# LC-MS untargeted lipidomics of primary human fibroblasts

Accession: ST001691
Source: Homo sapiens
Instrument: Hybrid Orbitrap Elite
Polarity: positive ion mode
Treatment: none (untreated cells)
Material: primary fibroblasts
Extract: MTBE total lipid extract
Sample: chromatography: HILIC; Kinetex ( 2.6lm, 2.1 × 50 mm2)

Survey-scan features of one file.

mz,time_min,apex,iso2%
287.081,0.59,2.7e5,-
638.608,0.64,4.0e4,-
852.802,0.69,1.2e6,15
824.771,0.69,7.2e5,12
880.834,0.69,6.8e5,13
642.604,0.69,3.3e5,7
796.609,0.69,1.5e5,-
876.802,0.69,1.4e5,-
908.865,0.69,1.3e5,-
809.605,0.69,1.0e5,-
980.279,0.69,9.9e4,44
922.787,0.69,8.9e4,-
850.787,0.69,8.5e4,-
1450.345,0.69,8.3e4,-
902.818,0.69,7.9e4,25
874.787,0.69,7.9e4,-
848.771,0.69,6.8e4,-
810.625,0.69,6.1e4,-
796.740,0.69,6.1e4,-
1054.298,0.69,5.9e4,-
925.806,0.69,5.8e4,-
926.818,0.69,5.7e4,-
898.787,0.69,5.6e4,-
896.771,0.69,5.5e4,-
948.802,0.69,4.9e4,-
982.259,0.69,4.9e4,-
1202.335,0.69,4.7e4,-
901.806,0.69,4.4e4,-
1129.318,0.69,4.1e4,-
951.821,0.69,4.1e4,-
822.755,0.69,3.3e4,-
872.771,0.69,3.2e4,-
920.771,0.69,2.7e4,-
782.593,0.69,2.5e4,-
820.739,0.69,2.4e4,-
846.755,0.69,2.4e4,-
1353.374,0.69,2.0e4,-
740.547,0.70,2.3e6,10
768.578,0.70,1.6e6,10
1183.080,0.70,1.1e6,25
614.572,0.70,1.1e6,5
1211.111,0.70,8.6e5,31
586.541,0.70,8.0e5,4
579.535,0.70,5.6e5,-
551.504,0.70,4.9e5,5
1155.048,0.70,4.8e5,27
758.223,0.70,3.4e5,33
1239.143,0.70,2.8e5,38
832.242,0.70,2.2e5,37
1402.994,0.70,1.7e5,-
313.274,0.70,1.5e5,-
906.260,0.70,1.3e5,43
1342.928,0.70,1.3e5,-
781.574,0.70,1.2e5,-
607.566,0.70,1.0e5,-
723.520,0.70,1.0e5,-
341.305,0.70,9.7e4,-
628.551,0.70,9.4e4,-
1277.019,0.70,8.7e4,-
656.583,0.70,6.2e4,-
908.240,0.70,5.8e4,-
751.552,0.70,5.6e4,-
834.221,0.70,5.2e4,-
760.202,0.70,4.3e4,-
712.515,0.70,4.0e4,-
756.542,0.70,3.3e4,-
548.504,0.70,2.8e4,-
1188.035,0.70,2.0e4,-
680.481,0.72,1.3e6,7
663.454,0.72,7.0e5,6
1222.840,0.72,5.7e5,24
1250.871,0.72,4.9e5,30
684.204,0.72,3.2e5,25
638.337,0.72,3.2e5,-
610.184,0.72,1.9e5,21
1278.903,0.72,1.1e5,31
632.395,0.72,1.1e5,-
536.165,0.72,9.5e4,-
1248.988,0.72,7.3e4,-
721.507,0.72,6.9e4,-
1376.845,0.72,6.8e4,-
1589.905,0.72,5.8e4,-
615.368,0.72,5.7e4,-
801.553,0.72,3.4e4,-
686.183,0.72,3.2e4,-
670.309,0.72,2.6e4,-
662.572,0.72,2.3e4,-
654.333,0.73,1.7e7,8
637.306,0.73,4.3e6,5
1290.631,0.73,1.9e6,25
1291.133,0.73,4.9e5,-
972.482,0.73,4.2e5,-
682.364,0.73,3.7e5,5
527.337,0.73,3.3e5,-
695.359,0.73,3.1e5,-
1608.782,0.73,2.0e5,-
1316.780,0.73,1.8e5,36
431.179,0.73,1.5e5,-
621.310,0.73,8.6e4,-
1180.662,0.73,7.1e4,-
1271.253,0.73,7.0e4,-
1274.637,0.73,6.7e4,-
484.306,0.73,6.4e4,-
581.242,0.73,5.3e4,-
1256.736,0.73,5.0e4,-
1318.663,0.73,4.7e4,-
696.379,0.73,4.5e4,-
681.343,0.73,4.0e4,-
568.355,0.73,3.5e4,-
1273.606,0.73,3.4e4,-
688.609,0.73,3.1e4,-
1575.388,0.73,3.0e4,-
612.164,0.73,2.5e4,-
1305.149,0.73,2.2e4,-
403.233,0.75,1.3e6,-
279.159,0.75,4.0e5,-
932.484,0.75,2.6e5,-
544.363,0.75,2.6e5,5
1056.558,0.75,2.5e5,18
361.222,0.75,1.5e5,-
329.159,0.75,1.3e5,-
655.346,0.75,7.5e4,-
710.395,0.75,6.3e4,-
315.253,0.75,5.8e4,-
319.190,0.75,4.3e4,-
1070.824,0.75,3.8e4,-
724.411,0.75,3.4e4,-
448.290,0.75,3.3e4,-
1098.855,0.75,3.0e4,-
420.259,0.75,2.9e4,-
532.530,0.75,2.8e4,-
660.577,0.75,2.7e4,-
585.389,0.75,2.5e4,-
1138.615,0.76,4.1e5,22
654.338,0.76,1.5e5,-
294.206,0.76,1.2e5,-
318.191,0.76,1.2e5,-
379.248,0.76,5.0e4,-
205.086,0.76,4.2e4,-
378.249,0.76,3.6e4,-
904.542,0.76,3.1e4,-
221.117,0.76,2.9e4,-
485.279,0.76,2.7e4,-
1532.773,0.76,2.4e4,-
316.154,0.77,1.1e5,-
542.206,0.77,7.9e4,-
1002.594,0.77,6.4e4,-
467.279,0.77,6.0e4,-
670.327,0.77,4.6e4,-
525.180,0.77,3.4e4,-
399.193,0.77,3.4e4,-
335.185,0.77,3.1e4,-
307.154,0.77,2.4e4,-
321.170,0.77,2.4e4,-
1164.764,0.77,2.3e4,-
502.317,0.79,7.1e6,4
485.290,0.79,4.9e6,3
543.343,0.79,1.1e6,4
986.600,0.79,7.4e5,16
530.348,0.79,3.8e5,-
337.201,0.79,3.1e5,-
558.379,0.79,2.4e5,-
507.271,0.79,2.2e5,-
572.394,0.79,1.7e5,-
353.196,0.79,1.5e5,-
501.285,0.79,1.4e5,-
369.183,0.79,1.4e5,-
386.209,0.79,1.3e5,-
529.327,0.79,1.2e5,-
211.110,0.79,1.0e5,-
268.176,0.79,9.9e4,-
302.139,0.79,8.5e4,-
518.311,0.79,7.2e4,-
236.113,0.79,6.1e4,-
648.629,0.79,6.0e4,-
351.180,0.79,5.7e4,-
522.238,0.79,5.7e4,-
483.274,0.79,3.2e4,-
449.149,0.79,3.1e4,-
523.266,0.79,3.0e4,-
305.168,0.80,3.5e5,-
319.184,0.80,2.0e5,-
548.525,0.80,1.6e5,-
274.084,0.80,1.4e5,-
562.519,0.80,1.1e5,-
257.058,0.80,1.1e5,-
517.279,0.80,7.1e4,-
576.556,0.80,6.8e4,-
499.269,0.80,6.4e4,-
291.153,0.80,6.0e4,-
397.259,0.80,5.1e4,-
287.158,0.80,4.9e4,-
288.253,0.80,4.6e4,-
538.519,0.80,4.5e4,-
249.170,0.80,4.5e4,-
580.530,0.80,4.0e4,-
295.227,0.80,2.8e4,-
332.280,0.81,1.2e6,-
297.243,0.81,3.8e5,-
209.190,0.81,1.0e5,-
263.122,0.81,9.9e4,-
279.232,0.81,9.5e4,-
289.274,0.81,8.3e4,-
253.216,0.81,8.2e4,-
338.342,0.81,8.1e4,-
306.300,0.81,7.8e4,-
594.509,0.81,7.4e4,-
576.498,0.81,4.6e4,-
578.514,0.81,4.0e4,-
560.503,0.81,3.6e4,-
419.241,0.81,2.7e4,-
247.154,0.81,2.3e4,-
592.493,0.81,2.3e4,-
282.279,0.83,5.1e6,-
563.551,0.83,2.7e6,-
308.295,0.83,1.1e6,2
591.583,0.83,7.7e5,-
565.567,0.83,6.9e5,-
310.311,0.83,6.6e5,-
284.295,0.83,5.8e5,-
387.193,0.83,4.6e5,-
537.535,0.83,3.8e5,-
331.148,0.83,1.4e5,-
352.321,0.83,1.3e5,-
593.598,0.83,1.1e5,-
404.220,0.83,9.1e4,-
346.272,0.83,8.8e4,-
312.326,0.83,7.9e4,-
336.250,0.83,7.6e4,-
265.253,0.83,7.2e4,-
293.196,0.83,5.9e4,-
348.287,0.83,5.2e4,-
354.337,0.83,4.0e4,-
384.359,0.83,3.6e4,-
350.327,0.83,3.5e4,-
535.519,0.83,2.8e4,-
382.204,0.83,2.2e4,-
296.259,0.84,1.4e7,1
280.264,0.84,5.8e6,1
298.274,0.84,4.6e6,-
324.290,0.84,3.1e6,2
279.232,0.84,2.0e6,1
326.305,0.84,9.5e5,-
294.243,0.84,8.9e5,-
256.264,0.84,6.6e5,-
318.240,0.84,3.8e5,-
307.263,0.84,2.5e5,-
338.269,0.84,1.9e5,-
320.256,0.84,1.5e5,-
281.248,0.84,1.1e5,-
592.550,0.84,7.5e4,-
328.285,0.84,7.3e4,-
619.541,0.84,6.7e4,-
253.253,0.84,5.7e4,-
212.201,0.84,5.5e4,-
382.343,0.84,5.2e4,-
210.185,0.84,4.6e4,-
336.326,0.84,4.2e4,-
297.266,0.84,3.7e4,-
620.582,0.84,3.7e4,-
639.567,0.84,3.2e4,-
238.217,0.84,2.7e4,-
319.274,0.84,2.7e4,-
226.217,0.84,2.3e4,-
321.243,0.84,2.0e4,-
593.526,0.86,9.8e5,2
591.510,0.86,9.4e5,-
263.237,0.86,8.2e5,-
278.248,0.86,6.3e5,-
354.312,0.86,4.7e5,4
245.227,0.86,2.8e5,-
251.237,0.86,2.7e5,-
261.221,0.86,2.4e5,-
270.243,0.86,1.6e5,-
621.556,0.86,1.0e5,-
320.258,0.86,1.0e5,-
233.227,0.86,9.7e4,-
291.243,0.86,7.1e4,-
340.296,0.86,7.0e4,-
243.211,0.86,6.0e4,-
613.491,0.86,5.2e4,-
623.572,0.86,4.9e4,-
334.251,0.86,4.4e4,-
605.489,0.86,4.1e4,-
339.301,0.86,3.9e4,-
311.258,0.86,3.8e4,-
342.264,0.86,3.4e4,-
612.539,0.86,3.3e4,-
356.280,0.86,3.1e4,-
293.197,0.86,2.3e4,-
310.238,0.87,9.5e5,-
292.227,0.87,7.5e5,-
314.269,0.87,3.5e5,-
328.248,0.87,2.0e5,-
268.227,0.87,1.9e5,-
340.285,0.87,1.7e5,-
607.504,0.87,7.7e4,-
291.268,0.87,5.3e4,-
296.269,0.87,5.2e4,-
224.165,0.87,4.5e4,-
589.493,0.87,3.3e4,-
254.212,0.87,2.8e4,-
296.245,0.87,2.8e4,-
252.196,0.87,2.2e4,-
207.138,0.87,2.2e4,-
266.212,0.87,2.1e4,-
352.296,0.87,2.0e4,-
280.264,0.88,9.7e6,1
595.541,0.88,4.3e5,-
356.327,0.88,2.0e5,-
322.274,0.88,1.1e5,-
293.211,0.88,1.1e5,-
342.300,0.88,1.1e5,-
240.196,0.88,6.6e4,-
372.322,0.88,3.3e4,-
224.201,0.88,3.1e4,-
256.227,0.88,2.5e4,-
575.514,0.88,2.5e4,-
312.253,0.90,9.3e5,-
611.536,0.90,9.7e4,-
226.180,0.90,6.4e4,-
242.212,0.90,5.2e4,-
296.268,0.90,4.8e4,-
577.530,0.90,4.6e4,-
615.507,0.90,3.0e4,-
281.261,0.90,2.1e4,-
228.196,0.91,1.3e5,-
280.268,0.91,8.5e4,-
383.363,0.91,6.9e4,-
355.332,0.91,5.0e4,71
350.230,0.91,3.8e4,-
608.508,0.91,3.1e4,-
297.255,0.91,2.1e4,-
306.279,0.91,2.0e4,-
294.243,0.92,1.4e6,-
214.180,0.92,2.7e5,-
277.216,0.92,2.3e5,-
341.316,0.92,1.8e5,-
279.251,0.92,1.1e5,-
275.201,0.92,1.1e5,-
369.348,0.92,1.1e5,-
385.379,0.92,8.6e4,-
252.232,0.92,8.4e4,-
342.312,0.92,3.3e4,-
368.291,0.92,2.9e4,-
664.608,0.92,2.8e4,-
332.220,0.92,2.5e4,-
343.304,0.92,2.4e4,-
314.269,0.94,7.4e5,2
200.165,0.94,2.9e5,-
308.222,0.94,2.2e5,-
371.363,0.94,1.3e5,-
254.248,0.94,1.1e5,-
334.235,0.94,6.8e4,-
290.212,0.94,5.8e4,-
357.348,0.94,5.6e4,-
280.272,0.94,4.3e4,-
272.259,0.94,3.1e4,-
300.290,0.94,3.1e4,-
280.251,0.94,2.2e4,-
238.180,0.94,2.1e4,-
637.580,0.94,2.1e4,-
295.227,0.95,1.3e5,-
282.270,0.95,8.7e4,-
293.231,0.95,8.6e4,-
281.270,0.95,3.5e4,-
343.332,0.97,2.7e5,-
336.251,0.97,7.6e4,-
373.306,0.97,7.3e4,-
212.165,0.97,6.7e4,-
401.337,0.97,3.1e4,-
291.196,0.97,2.6e4,-
415.353,0.97,2.1e4,-
386.301,0.98,4.7e4,-
355.296,0.98,4.5e4,-
371.327,0.98,2.7e4,-
387.322,0.98,2.6e4,-
240.160,0.98,2.1e4,-
370.306,0.99,7.6e4,-
254.175,0.99,3.4e4,-
256.191,0.99,2.1e4,-
200.165,1.01,3.6e5,-
214.180,1.01,2.9e5,-
359.327,1.01,1.4e5,-
357.311,1.01,1.3e5,-
387.358,1.01,5.1e4,-
375.322,1.01,3.4e4,-
373.343,1.01,3.3e4,-
278.220,1.01,3.1e4,-
287.270,1.01,2.1e4,-
268.191,1.01,2.0e4,-
251.186,1.02,4.0e5,-
207.159,1.02,9.1e4,-
372.322,1.02,6.3e4,-
324.217,1.02,5.7e4,-
385.343,1.02,5.7e4,-
242.175,1.02,4.8e4,-
259.238,1.02,3.5e4,-
249.170,1.02,3.1e4,-
224.186,1.02,2.6e4,-
